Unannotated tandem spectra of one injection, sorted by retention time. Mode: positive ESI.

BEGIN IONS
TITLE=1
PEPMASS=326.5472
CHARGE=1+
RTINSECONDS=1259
216.056 83
230.007 999
231.005 135
256.056 142
280.036 499
280.951 89
282.144 49
298.035 301
308.049 877
309.044 118
END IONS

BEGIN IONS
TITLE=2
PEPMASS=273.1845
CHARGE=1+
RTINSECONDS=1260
254.242 999
256.086 884
263.023 219
END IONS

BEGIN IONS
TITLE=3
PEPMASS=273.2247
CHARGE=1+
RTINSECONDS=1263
252.929 999
END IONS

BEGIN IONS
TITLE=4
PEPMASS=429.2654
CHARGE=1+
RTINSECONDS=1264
270.972 737
275.084 261
285.048 850
297.201 251
369.066 259
383.091 249
407.149 491
411.133 999
412.238 539
420.115 643
END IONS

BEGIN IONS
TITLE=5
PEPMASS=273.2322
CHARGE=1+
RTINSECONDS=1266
235.083 866
240.991 392
254.086 999
END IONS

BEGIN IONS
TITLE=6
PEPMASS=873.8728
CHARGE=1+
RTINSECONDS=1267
526.043 279
661.288 270
679.283 753
711.099 310
738.336 248
819.239 442
841.413 341
855.361 999
855.806 230
856.341 670
END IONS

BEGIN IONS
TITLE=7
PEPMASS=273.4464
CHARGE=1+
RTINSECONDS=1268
201.054 999
END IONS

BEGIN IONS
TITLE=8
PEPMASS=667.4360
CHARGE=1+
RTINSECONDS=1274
501.214 26
514.196 30
530.280 31
531.092 24
613.282 64
631.289 108
632.306 31
649.244 999
649.400 129
650.235 163
END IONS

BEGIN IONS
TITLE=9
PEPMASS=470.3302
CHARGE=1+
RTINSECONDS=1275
204.992 292
259.118 274
298.046 466
316.082 379
317.163 251
368.055 317
406.148 332
452.154 999
453.062 738
461.176 292
END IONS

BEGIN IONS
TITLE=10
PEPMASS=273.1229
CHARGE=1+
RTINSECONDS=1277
228.117 162
263.023 999
END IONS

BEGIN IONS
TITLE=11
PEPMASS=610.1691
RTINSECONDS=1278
229.990 274
259.999 170
292.012 181
340.086 190
460.191 236
534.523 212
574.284 817
591.306 507
592.246 999
593.197 170
END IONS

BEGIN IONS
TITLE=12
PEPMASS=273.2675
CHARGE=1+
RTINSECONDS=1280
212.055 879
254.242 999
255.211 681
256.036 813
END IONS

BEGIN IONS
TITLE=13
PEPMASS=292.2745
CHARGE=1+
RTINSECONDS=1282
218.937 75
221.992 57
233.061 104
245.995 135
247.076 144
248.079 248
265.003 145
274.053 999
274.228 144
275.028 241
END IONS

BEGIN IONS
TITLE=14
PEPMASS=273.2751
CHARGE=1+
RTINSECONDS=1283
214.023 706
227.023 468
231.023 999
246.054 345
END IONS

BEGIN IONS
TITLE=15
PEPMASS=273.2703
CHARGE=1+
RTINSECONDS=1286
227.992 791
228.927 158
256.084 999
END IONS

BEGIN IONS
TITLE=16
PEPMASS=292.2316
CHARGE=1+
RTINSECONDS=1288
219.023 29
231.062 112
246.039 115
247.051 148
249.898 36
265.089 109
265.207 30
273.023 92
274.070 999
275.144 157
END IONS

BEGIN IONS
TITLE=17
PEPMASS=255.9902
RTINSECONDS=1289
237.090 999
END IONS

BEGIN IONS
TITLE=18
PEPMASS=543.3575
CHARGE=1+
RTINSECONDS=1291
347.198 675
349.079 688
361.167 758
375.168 999
390.118 541
432.208 393
525.171 405
533.706 380
534.154 471
534.711 341
END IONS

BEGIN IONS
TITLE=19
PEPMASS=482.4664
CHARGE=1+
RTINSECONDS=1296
251.971 411
252.960 170
322.114 574
350.114 371
362.112 517
402.168 579
408.103 499
420.139 633
464.176 999
465.189 355
END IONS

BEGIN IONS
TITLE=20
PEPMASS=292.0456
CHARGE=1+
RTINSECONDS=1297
205.116 40
244.929 190
245.976 145
246.162 29
248.172 99
264.054 57
273.030 37
273.267 282
274.054 999
274.275 31
END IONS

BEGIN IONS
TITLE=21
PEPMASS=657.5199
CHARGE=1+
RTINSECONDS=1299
369.134 124
388.143 183
425.074 140
559.233 999
584.231 273
603.245 123
621.266 208
639.256 735
639.441 195
640.284 315
END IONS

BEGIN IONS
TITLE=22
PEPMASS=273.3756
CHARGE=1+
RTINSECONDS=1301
200.051 999
229.051 212
END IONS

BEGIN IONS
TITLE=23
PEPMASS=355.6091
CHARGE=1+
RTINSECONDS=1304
207.096 424
213.103 608
223.121 261
227.109 401
241.088 596
244.998 221
313.268 346
319.224 848
337.241 999
338.120 346
END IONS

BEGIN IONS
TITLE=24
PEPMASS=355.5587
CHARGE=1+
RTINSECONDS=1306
213.146 412
223.144 189
227.129 494
241.135 534
247.125 181
255.134 263
319.181 721
320.259 174
337.217 999
338.186 230
END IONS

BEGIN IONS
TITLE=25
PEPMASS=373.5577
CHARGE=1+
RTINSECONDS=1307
319.259 70
337.252 103
355.250 999
356.264 134
END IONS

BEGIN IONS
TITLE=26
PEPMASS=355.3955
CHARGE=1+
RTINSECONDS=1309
209.077 179
213.143 490
214.108 306
227.117 304
239.146 168
241.180 290
255.180 148
299.214 306
319.228 870
337.244 999
END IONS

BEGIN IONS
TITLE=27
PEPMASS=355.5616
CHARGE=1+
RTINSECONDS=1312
207.082 206
209.079 188
210.024 207
213.142 253
227.056 195
239.200 264
241.192 584
300.304 232
319.153 716
337.227 999
END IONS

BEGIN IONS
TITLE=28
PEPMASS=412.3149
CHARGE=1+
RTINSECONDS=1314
230.099 39
258.077 523
259.035 39
270.133 29
348.057 26
350.105 30
376.137 48
394.135 999
394.305 54
395.157 187
END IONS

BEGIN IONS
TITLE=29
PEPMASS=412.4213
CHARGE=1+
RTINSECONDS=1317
230.106 26
258.097 470
259.122 55
270.085 63
376.121 63
394.146 999
394.315 62
395.145 150
END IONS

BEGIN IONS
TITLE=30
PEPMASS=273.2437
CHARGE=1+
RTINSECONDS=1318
272.802 999
END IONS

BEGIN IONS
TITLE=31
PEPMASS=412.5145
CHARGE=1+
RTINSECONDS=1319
240.014 27
258.060 461
259.037 79
270.136 38
350.249 26
376.160 50
394.153 999
394.359 41
395.135 233
END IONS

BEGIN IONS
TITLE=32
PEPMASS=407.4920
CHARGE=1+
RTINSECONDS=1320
275.167 138
307.208 126
317.214 178
325.190 355
335.252 285
353.204 999
354.152 110
364.100 175
371.209 770
389.263 669
END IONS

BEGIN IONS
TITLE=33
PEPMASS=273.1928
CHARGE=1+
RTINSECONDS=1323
244.210 676
254.117 999
END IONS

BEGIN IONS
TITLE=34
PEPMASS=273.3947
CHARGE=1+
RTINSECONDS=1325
255.148 913
256.148 999
END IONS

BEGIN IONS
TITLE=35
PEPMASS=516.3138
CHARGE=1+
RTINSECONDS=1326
362.109 999
362.312 42
363.121 325
374.142 677
375.165 135
442.112 69
470.153 105
498.142 896
498.365 40
499.134 262
END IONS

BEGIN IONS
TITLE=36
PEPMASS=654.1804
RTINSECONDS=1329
246.011 123
394.142 63
560.213 114
564.304 68
570.319 111
582.239 168
600.261 602
618.286 772
635.214 156
636.264 999
END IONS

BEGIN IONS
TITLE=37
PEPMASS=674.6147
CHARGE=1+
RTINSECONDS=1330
554.204 57
572.186 854
572.352 125
573.203 260
620.213 445
621.219 195
638.196 725
639.169 130
656.202 999
657.200 188
END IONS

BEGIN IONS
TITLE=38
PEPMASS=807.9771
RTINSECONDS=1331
407.972 470
415.023 349
437.964 513
463.211 366
621.743 536
734.274 345
762.588 625
783.239 361
789.491 480
790.293 999
END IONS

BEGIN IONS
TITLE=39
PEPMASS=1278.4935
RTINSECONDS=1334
447.211 213
508.086 205
664.120 491
722.432 386
801.307 433
940.369 328
1083.464 541
1183.529 233
1234.886 999
1241.452 234
END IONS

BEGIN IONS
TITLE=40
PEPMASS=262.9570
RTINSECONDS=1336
245.085 999
END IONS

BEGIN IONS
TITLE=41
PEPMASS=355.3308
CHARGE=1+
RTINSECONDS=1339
209.015 535
213.123 715
223.078 322
227.085 999
241.162 354
245.122 371
263.199 452
309.203 409
319.223 993
337.234 934
END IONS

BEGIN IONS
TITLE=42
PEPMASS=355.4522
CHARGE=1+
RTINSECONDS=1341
213.092 427
223.131 209
227.108 455
241.095 259
245.112 234
249.131 156
255.143 260
309.161 306
319.236 999
337.208 669
END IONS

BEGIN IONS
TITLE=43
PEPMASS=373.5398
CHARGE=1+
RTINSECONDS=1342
213.110 35
227.130 29
245.085 25
313.203 25
319.258 77
337.240 134
338.235 21
355.259 999
355.396 62
356.251 179
END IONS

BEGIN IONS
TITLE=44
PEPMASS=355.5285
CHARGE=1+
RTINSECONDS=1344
213.158 590
215.162 304
227.100 745
237.135 246
259.134 337
273.140 575
314.130 473
319.158 999
320.238 320
337.211 979
END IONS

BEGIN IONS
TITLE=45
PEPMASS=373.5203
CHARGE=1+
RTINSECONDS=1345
213.123 29
214.143 27
295.082 24
313.218 33
319.181 77
337.240 159
338.259 23
355.248 999
355.370 73
356.256 203
END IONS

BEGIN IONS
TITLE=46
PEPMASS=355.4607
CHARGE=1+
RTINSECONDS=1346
201.168 168
209.121 136
213.130 146
227.148 202
241.110 119
255.199 90
314.041 999
314.214 142
319.249 234
337.204 499
END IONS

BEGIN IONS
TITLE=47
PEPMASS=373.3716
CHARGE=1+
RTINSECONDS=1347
213.107 84
223.013 28
225.038 27
227.108 36
231.095 45
319.181 111
337.232 176
355.224 999
355.394 92
356.246 198
END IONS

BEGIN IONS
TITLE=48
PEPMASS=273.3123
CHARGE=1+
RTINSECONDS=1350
228.054 999
238.893 120
253.052 270
END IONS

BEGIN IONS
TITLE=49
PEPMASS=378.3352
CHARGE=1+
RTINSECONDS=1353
268.023 103
295.097 184
309.023 78
321.028 999
321.319 82
331.899 82
334.899 73
335.955 211
337.048 478
360.044 120
END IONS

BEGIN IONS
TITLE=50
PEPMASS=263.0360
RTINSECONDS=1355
245.084 999
END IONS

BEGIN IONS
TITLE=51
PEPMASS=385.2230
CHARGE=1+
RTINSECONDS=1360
202.961 97
271.043 111
285.002 999
285.126 94
285.986 117
303.152 92
311.098 95
325.074 101
367.234 78
368.336 81
END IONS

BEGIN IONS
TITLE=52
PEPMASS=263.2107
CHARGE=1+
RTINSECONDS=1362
244.116 999
END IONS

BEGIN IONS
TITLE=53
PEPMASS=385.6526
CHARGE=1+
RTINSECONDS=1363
202.988 75
253.055 100
270.961 87
284.988 999
285.127 83
311.182 79
313.086 75
340.122 117
367.317 105
368.112 132
END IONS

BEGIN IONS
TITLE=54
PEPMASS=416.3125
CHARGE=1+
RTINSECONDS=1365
269.029 754
276.122 326
277.075 999
300.149 338
304.086 281
322.930 388
333.118 277
341.996 241
344.013 456
398.203 860
END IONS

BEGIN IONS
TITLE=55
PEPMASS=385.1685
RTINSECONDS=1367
204.055 242
213.017 304
254.117 207
267.069 385
278.117 225
285.085 999
302.055 334
349.149 538
366.180 333
367.152 885
END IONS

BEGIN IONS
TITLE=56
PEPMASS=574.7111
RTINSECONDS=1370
230.008 422
357.211 277
482.742 288
523.867 404
538.156 323
548.304 357
556.197 999
556.682 377
557.214 996
565.256 384
END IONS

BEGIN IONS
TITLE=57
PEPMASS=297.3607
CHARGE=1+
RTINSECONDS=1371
215.179 587
237.148 723
242.022 468
255.083 287
274.961 999
279.148 897
280.148 379
285.273 449
END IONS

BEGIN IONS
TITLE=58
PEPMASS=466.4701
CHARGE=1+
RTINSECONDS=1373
319.232 76
337.269 183
355.258 81
373.296 44
412.284 954
413.312 77
430.273 999
430.450 111
431.260 58
448.304 388
END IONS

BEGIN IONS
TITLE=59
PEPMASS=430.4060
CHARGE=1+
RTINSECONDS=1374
316.206 20
319.221 104
337.235 207
338.242 55
412.232 999
413.274 180
END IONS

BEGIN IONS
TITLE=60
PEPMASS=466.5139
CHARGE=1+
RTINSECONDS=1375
319.213 62
337.262 132
338.219 48
355.241 46
412.307 976
413.295 117
430.271 999
431.272 135
448.276 425
449.236 74
END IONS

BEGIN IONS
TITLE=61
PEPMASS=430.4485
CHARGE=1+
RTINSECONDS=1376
295.055 23
316.179 23
319.243 87
320.289 40
337.242 378
338.273 60
394.278 39
412.245 999
412.434 39
413.241 155
END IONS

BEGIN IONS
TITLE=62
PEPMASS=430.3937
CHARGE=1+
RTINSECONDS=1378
209.061 46
295.291 33
319.154 85
319.333 39
337.238 394
338.212 44
394.258 48
412.265 999
412.463 55
413.256 171
END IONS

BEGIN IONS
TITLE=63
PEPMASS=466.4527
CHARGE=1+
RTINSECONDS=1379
337.233 252
338.141 99
355.221 49
373.277 36
412.286 986
413.245 87
430.289 999
431.264 66
448.267 386
449.251 38
END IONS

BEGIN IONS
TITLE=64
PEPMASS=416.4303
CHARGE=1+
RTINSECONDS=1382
222.992 223
245.996 182
249.065 420
251.003 451
276.115 999
277.108 858
328.336 290
351.680 151
363.242 155
398.145 137
END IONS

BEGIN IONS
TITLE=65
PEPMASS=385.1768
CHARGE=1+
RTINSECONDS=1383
202.992 232
231.961 72
284.979 999
307.335 94
328.086 88
348.367 128
349.336 88
366.184 364
375.148 121
377.086 89
END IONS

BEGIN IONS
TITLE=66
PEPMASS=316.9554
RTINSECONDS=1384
201.020 335
215.117 464
232.930 340
255.243 249
292.960 513
298.116 999
END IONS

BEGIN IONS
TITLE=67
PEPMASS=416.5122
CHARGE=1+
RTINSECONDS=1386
219.001 250
250.972 308
252.054 218
276.102 882
277.065 999
278.045 222
292.180 213
370.211 188
374.023 254
398.124 355
END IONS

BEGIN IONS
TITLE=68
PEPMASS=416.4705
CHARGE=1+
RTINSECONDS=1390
246.086 232
249.056 275
251.023 328
276.140 999
277.098 875
278.081 439
306.086 374
380.992 286
398.105 935
399.065 474
END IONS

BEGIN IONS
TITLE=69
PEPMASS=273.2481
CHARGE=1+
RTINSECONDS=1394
236.117 999
237.117 976
END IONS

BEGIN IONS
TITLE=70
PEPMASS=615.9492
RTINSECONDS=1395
231.022 223
245.996 294
312.090 245
432.164 392
462.131 171
562.264 291
580.235 888
597.224 659
598.259 999
607.243 184
END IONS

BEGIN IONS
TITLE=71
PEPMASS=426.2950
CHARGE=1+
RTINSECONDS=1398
258.045 434
282.109 166
284.186 154
294.091 91
310.130 336
380.117 95
390.184 205
398.177 328
408.163 999
409.078 84
END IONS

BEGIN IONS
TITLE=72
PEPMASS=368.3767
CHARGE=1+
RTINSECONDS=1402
308.064 113
309.053 30
326.065 999
326.204 74
327.055 196
END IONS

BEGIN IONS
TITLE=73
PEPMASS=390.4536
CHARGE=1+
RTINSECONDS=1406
218.746 453
219.117 365
272.976 662
337.180 411
347.336 824
355.305 372
361.179 771
372.149 565
373.181 999
382.150 383
END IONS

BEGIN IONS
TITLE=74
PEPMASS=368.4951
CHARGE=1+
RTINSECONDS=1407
230.024 21
308.062 118
309.050 40
326.072 999
326.340 30
327.092 232
END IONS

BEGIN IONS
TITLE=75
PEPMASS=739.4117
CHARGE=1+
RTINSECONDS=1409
323.137 303
420.185 297
466.213 345
631.255 223
661.268 827
691.275 239
703.294 319
720.362 566
721.289 999
722.290 266
END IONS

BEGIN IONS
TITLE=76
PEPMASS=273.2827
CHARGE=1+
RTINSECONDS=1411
245.955 999
END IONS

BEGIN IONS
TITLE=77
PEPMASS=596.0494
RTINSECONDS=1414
246.074 168
314.173 147
413.117 173
442.273 153
521.135 152
534.211 153
535.226 174
560.238 147
577.372 189
578.251 999
END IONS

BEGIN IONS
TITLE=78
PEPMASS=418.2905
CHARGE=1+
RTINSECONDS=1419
221.061 999
221.988 82
248.013 172
279.125 788
280.100 93
306.160 139
363.228 83
381.266 109
399.253 148
401.093 81
END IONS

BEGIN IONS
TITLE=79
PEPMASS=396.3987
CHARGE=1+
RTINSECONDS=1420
208.116 135
221.115 59
243.164 90
325.189 152
342.235 91
343.206 363
360.217 539
361.207 188
378.245 999
379.204 76
END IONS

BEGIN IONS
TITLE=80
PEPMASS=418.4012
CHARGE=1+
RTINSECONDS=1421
221.058 999
221.991 155
248.042 92
257.087 35
271.242 41
273.130 70
279.099 972
280.107 78
306.199 59
400.121 42
END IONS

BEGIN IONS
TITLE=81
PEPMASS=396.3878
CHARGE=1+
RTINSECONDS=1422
208.079 165
221.110 65
307.182 87
325.181 164
342.180 95
343.202 441
360.229 552
361.208 212
378.222 999
379.225 85
END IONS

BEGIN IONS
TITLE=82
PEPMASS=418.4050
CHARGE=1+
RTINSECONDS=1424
221.063 999
222.007 46
223.018 26
248.076 47
257.000 45
279.123 778
280.083 93
306.157 119
382.202 36
400.169 42
END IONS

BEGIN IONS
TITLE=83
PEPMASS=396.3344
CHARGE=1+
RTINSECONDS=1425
208.115 208
243.163 61
279.159 72
325.221 199
342.196 110
343.215 481
360.255 745
361.258 224
378.245 999
379.232 121
END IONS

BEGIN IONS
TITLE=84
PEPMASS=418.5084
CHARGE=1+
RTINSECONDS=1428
221.056 999
222.056 103
248.057 53
249.085 45
279.095 886
279.293 29
280.141 136
306.161 31
400.290 81
401.192 46
END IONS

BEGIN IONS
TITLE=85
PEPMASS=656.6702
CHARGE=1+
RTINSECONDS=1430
245.977 130
394.126 145
584.293 330
590.275 192
602.262 995
603.281 186
620.282 999
621.320 229
638.285 572
639.280 194
END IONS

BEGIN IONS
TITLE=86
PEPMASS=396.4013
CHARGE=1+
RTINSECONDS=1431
208.089 149
215.116 90
243.116 80
307.182 107
325.185 145
342.229 112
343.180 439
360.255 661
361.229 234
378.225 999
END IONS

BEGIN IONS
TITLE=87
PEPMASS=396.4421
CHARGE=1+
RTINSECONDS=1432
208.106 214
243.185 83
307.166 69
325.245 224
342.232 101
343.220 479
360.212 763
361.221 283
378.215 999
379.215 133
END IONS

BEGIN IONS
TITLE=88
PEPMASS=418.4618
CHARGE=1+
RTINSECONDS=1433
221.070 999
222.046 144
248.065 130
279.114 815
280.062 64
282.117 26
306.095 56
400.211 41
401.334 33
END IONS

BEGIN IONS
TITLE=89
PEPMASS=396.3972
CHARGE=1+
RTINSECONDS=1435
208.112 68
243.111 57
307.143 66
325.229 204
342.260 96
343.211 458
360.223 614
361.252 191
378.245 999
379.183 78
END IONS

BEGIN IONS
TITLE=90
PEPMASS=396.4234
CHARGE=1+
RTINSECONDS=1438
208.069 138
215.107 62
221.089 83
325.210 253
342.237 112
343.193 417
360.245 600
361.197 189
378.231 999
379.272 73
END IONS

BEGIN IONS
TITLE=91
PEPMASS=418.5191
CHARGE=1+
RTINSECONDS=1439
218.114 25
221.045 999
222.057 153
248.119 143
279.123 835
280.140 62
306.128 33
306.375 28
400.196 33
END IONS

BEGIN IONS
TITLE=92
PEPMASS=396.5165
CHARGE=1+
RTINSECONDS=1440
208.088 158
221.105 124
260.172 63
325.189 232
342.259 62
343.235 390
360.229 583
361.213 268
378.242 999
379.200 108
END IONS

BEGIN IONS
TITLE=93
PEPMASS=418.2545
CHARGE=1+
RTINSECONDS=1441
221.062 999
222.061 95
235.086 32
248.082 120
260.023 27
279.120 531
280.146 80
306.198 63
307.148 25
331.242 23
END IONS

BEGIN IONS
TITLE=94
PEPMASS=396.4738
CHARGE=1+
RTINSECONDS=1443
208.101 173
220.151 71
307.204 112
325.167 170
342.259 152
343.215 546
360.230 734
361.228 299
378.230 999
379.215 150
END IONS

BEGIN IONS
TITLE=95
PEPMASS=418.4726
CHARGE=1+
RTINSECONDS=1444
221.064 967
222.038 117
248.101 73
248.965 24
279.149 999
280.137 27
306.065 45
383.148 22
390.179 26
400.227 35
END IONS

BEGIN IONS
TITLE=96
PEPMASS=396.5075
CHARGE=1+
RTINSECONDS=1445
208.071 224
221.115 83
307.184 88
325.197 234
342.251 131
343.231 530
360.234 697
361.213 372
378.242 999
379.244 124
END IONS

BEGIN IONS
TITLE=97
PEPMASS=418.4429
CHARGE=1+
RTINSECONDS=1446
218.058 32
221.071 999
222.066 119
248.070 64
279.116 787
280.126 31
306.144 25
374.165 23
400.229 37
401.238 25
END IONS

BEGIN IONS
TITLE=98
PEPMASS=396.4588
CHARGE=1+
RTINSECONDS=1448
208.100 125
221.106 85
267.137 58
307.264 58
325.179 187
342.236 139
343.184 556
360.233 564
361.173 294
378.209 999
END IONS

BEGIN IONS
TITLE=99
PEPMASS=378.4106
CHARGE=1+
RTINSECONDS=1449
208.035 754
221.110 341
229.117 296
265.023 271
307.149 184
325.274 226
342.246 430
360.231 999
360.400 164
362.242 208
END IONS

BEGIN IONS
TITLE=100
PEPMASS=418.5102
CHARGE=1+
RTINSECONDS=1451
221.043 999
222.072 45
248.055 148
249.042 77
279.087 846
306.085 183
382.243 47
387.023 44
400.256 71
401.167 59
END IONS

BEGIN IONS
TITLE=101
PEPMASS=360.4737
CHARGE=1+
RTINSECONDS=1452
203.023 192
208.065 223
216.992 298
237.026 280
243.117 215
282.090 413
300.089 300
330.180 468
342.226 999
343.175 626
END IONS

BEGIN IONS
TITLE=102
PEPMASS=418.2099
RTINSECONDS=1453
221.046 999
248.099 124
249.011 605
250.079 63
279.105 669
280.085 71
293.245 52
373.134 68
400.178 68
401.241 70
END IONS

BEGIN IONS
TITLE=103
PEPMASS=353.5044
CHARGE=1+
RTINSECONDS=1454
235.138 180
245.117 70
253.145 542
271.149 999
272.145 63
285.110 121
297.221 60
317.213 508
335.209 968
336.215 156
END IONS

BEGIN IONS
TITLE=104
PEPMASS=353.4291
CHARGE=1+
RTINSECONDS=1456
235.111 201
245.123 77
253.151 407
271.162 999
272.150 102
285.132 129
297.213 106
317.184 489
335.207 826
336.256 137
END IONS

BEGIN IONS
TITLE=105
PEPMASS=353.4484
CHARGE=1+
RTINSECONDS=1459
225.093 54
235.096 127
253.112 378
271.118 999
272.165 55
285.222 63
317.219 338
318.206 71
335.216 747
336.223 153
END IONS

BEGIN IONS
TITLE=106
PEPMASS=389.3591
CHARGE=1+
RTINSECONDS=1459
235.074 70
245.085 58
253.099 143
271.128 288
317.236 255
335.229 700
336.203 64
353.225 999
354.184 82
371.246 501
END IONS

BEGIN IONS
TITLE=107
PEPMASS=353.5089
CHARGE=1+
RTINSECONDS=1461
227.107 56
235.098 202
253.092 561
254.079 165
271.114 959
272.121 125
297.168 43
317.168 473
335.214 999
336.213 242
END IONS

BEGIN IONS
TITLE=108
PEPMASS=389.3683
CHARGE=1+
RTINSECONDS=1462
235.093 41
253.137 64
271.121 259
317.200 193
335.221 602
336.214 39
353.211 999
354.226 41
371.238 524
372.311 49
END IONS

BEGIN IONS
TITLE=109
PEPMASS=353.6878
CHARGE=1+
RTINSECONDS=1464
235.084 130
253.079 277
254.163 119
261.274 50
271.150 840
317.193 300
318.158 69
321.086 50
335.197 999
336.243 228
END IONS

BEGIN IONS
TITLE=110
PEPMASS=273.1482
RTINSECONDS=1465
236.148 999
254.055 803
END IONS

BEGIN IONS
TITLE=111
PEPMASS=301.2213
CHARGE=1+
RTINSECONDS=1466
283.173 999
END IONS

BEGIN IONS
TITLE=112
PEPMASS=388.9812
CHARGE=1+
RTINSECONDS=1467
243.182 80
245.084 71
253.089 219
271.106 182
317.258 330
335.216 791
353.215 999
354.211 68
370.190 68
371.259 726
END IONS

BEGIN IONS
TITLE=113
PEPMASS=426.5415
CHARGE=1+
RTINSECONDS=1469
244.087 49
254.069 52
265.101 24
272.108 585
273.048 89
274.145 22
284.112 47
390.103 99
408.186 999
409.177 250
END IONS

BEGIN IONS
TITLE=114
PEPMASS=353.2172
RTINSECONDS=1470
235.031 122
243.134 98
253.145 344
263.085 53
271.112 383
280.961 68
297.131 57
307.269 106
317.199 243
335.180 999
END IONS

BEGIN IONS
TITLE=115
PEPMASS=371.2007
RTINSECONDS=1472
205.898 101
239.304 98
243.108 158
252.965 130
305.116 143
310.148 126
325.309 124
328.961 136
335.211 261
353.181 999
END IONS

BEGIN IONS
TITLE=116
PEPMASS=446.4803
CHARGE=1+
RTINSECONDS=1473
298.052 446
337.230 111
350.134 49
371.198 44
386.148 61
392.117 159
410.174 206
428.179 999
428.384 80
429.245 334
END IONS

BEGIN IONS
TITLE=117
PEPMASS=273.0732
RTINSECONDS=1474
254.149 999
256.960 557
END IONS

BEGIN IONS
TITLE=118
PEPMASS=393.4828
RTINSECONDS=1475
202.992 410
217.023 606
289.137 790
333.138 466
339.021 408
347.152 698
358.159 999
375.080 408
375.998 587
384.211 977
END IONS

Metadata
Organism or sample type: Salinispora
Acquired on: amaZon X
Preparation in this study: Crude extracts of Salinispora cultures analysed by LC-MS/MS in positive mode on an amaZon X ion-trap instrument.
Sample: method: positive mode, amaZon X ion trap; material: crude extract of culture
Study: Salinispora species from Brazil
